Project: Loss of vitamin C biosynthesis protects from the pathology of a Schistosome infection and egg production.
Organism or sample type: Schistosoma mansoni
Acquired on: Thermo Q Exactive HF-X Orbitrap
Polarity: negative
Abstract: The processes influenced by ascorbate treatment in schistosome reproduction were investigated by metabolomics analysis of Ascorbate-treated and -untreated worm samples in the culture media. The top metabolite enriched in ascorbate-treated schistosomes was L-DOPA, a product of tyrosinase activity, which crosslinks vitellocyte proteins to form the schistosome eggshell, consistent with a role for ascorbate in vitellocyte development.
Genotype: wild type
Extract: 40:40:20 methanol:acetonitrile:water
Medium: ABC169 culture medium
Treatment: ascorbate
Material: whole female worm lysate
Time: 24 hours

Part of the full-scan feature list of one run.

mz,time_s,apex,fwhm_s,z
89.024,450,8.6e6,8,-
165.019,451,1.4e8,10,1
145.062,451,5.0e7,8,-
121.030,455,3.3e7,5,1
175.025,455,1.4e7,5,-
96.970,455,4.7e6,15,-
165.019,456,1.9e8,6,1
233.017,456,4.8e6,36,-
121.030,457,4.4e7,17,1
89.024,457,7.1e6,9,-
145.062,459,1.0e8,8,1
128.035,459,7.4e6,12,-
146.065,459,5.4e6,9,1
121.030,460,3.4e7,5,-
127.051,460,3.8e6,7,1
245.114,460,2.6e6,9,1
145.062,461,8.2e7,8,1
175.025,461,2.4e7,5,-
88.041,462,2.0e7,5,1
155.002,463,1.2e7,24,-
89.024,463,6.8e6,7,-
166.029,465,4.8e7,10,1
124.007,465,3.6e6,10,-
181.045,467,6.1e7,6,-
540.054,468,6.2e6,20,1
131.046,468,5.7e6,7,1
94.981,469,3.8e6,7,-
214.049,470,4.0e6,9,-
88.040,472,1.3e7,10,-
74.025,473,3.8e6,13,-
146.046,475,2.5e7,7,1
377.086,475,4.3e6,22,-
104.035,476,8.8e6,9,1
195.051,476,2.3e6,8,1
214.049,478,1.4e7,10,1
104.035,478,1.0e7,9,1
114.056,478,4.5e6,9,-
165.019,481,5.7e6,8,-
89.024,483,5.8e6,21,-
181.045,484,9.8e7,20,-
175.025,484,6.0e7,26,1
119.035,484,1.1e7,33,-
88.040,484,9.4e6,3,-
180.042,484,5.4e6,25,-
114.056,484,4.3e6,10,-
141.017,484,3.9e6,16,-
90.019,484,3.4e6,8,-
365.063,484,2.6e6,8,-
87.009,485,2.6e6,31,-
180.037,485,2.3e6,24,1
346.056,486,4.6e7,10,1
274.105,486,6.4e6,9,1
88.040,487,9.4e6,9,-
94.981,488,3.4e6,10,-
341.109,489,9.2e6,11,1
88.040,489,9.2e6,11,-
401.130,489,8.6e6,10,1
161.046,489,4.1e6,6,-
221.067,489,3.8e6,14,1
306.077,490,3.1e7,10,1
377.086,490,4.4e6,13,1
110.985,490,3.0e6,14,-
453.102,490,2.8e6,8,1
146.046,492,5.8e7,7,1
102.056,492,5.6e6,7,1
128.035,494,8.0e6,13,1
488.162,494,6.1e6,8,1
102.056,494,5.5e6,6,1
243.062,494,3.1e6,5,-
146.046,496,6.2e7,6,1
94.981,496,3.6e6,9,-
88.040,497,8.3e6,3,-
114.056,497,3.7e6,15,-
243.062,498,4.3e6,5,-
132.030,501,2.5e7,3,1
88.040,502,7.9e6,9,1
132.030,503,2.4e7,7,1
94.981,507,3.6e6,13,-
257.078,507,2.8e6,8,1
239.077,508,3.2e6,7,-
217.083,510,3.2e6,5,1
180.059,511,2.5e6,3,-
78.959,512,5.3e6,7,-
240.081,512,3.5e6,3,-
94.981,512,3.1e6,9,-
121.030,513,2.2e7,5,-
110.985,513,6.6e6,8,-
141.017,513,5.6e6,52,-
78.959,515,5.1e6,8,-
243.062,515,4.7e6,9,1
121.029,516,2.8e7,5,-
215.033,516,2.3e7,7,1
239.077,517,9.1e7,10,1
166.023,517,1.1e7,9,1
367.105,517,1.1e7,9,1
87.009,517,5.3e6,10,1
366.109,517,3.1e6,9,1
283.030,517,2.6e6,10,1
179.056,518,1.5e8,10,1
161.046,518,1.3e7,10,1
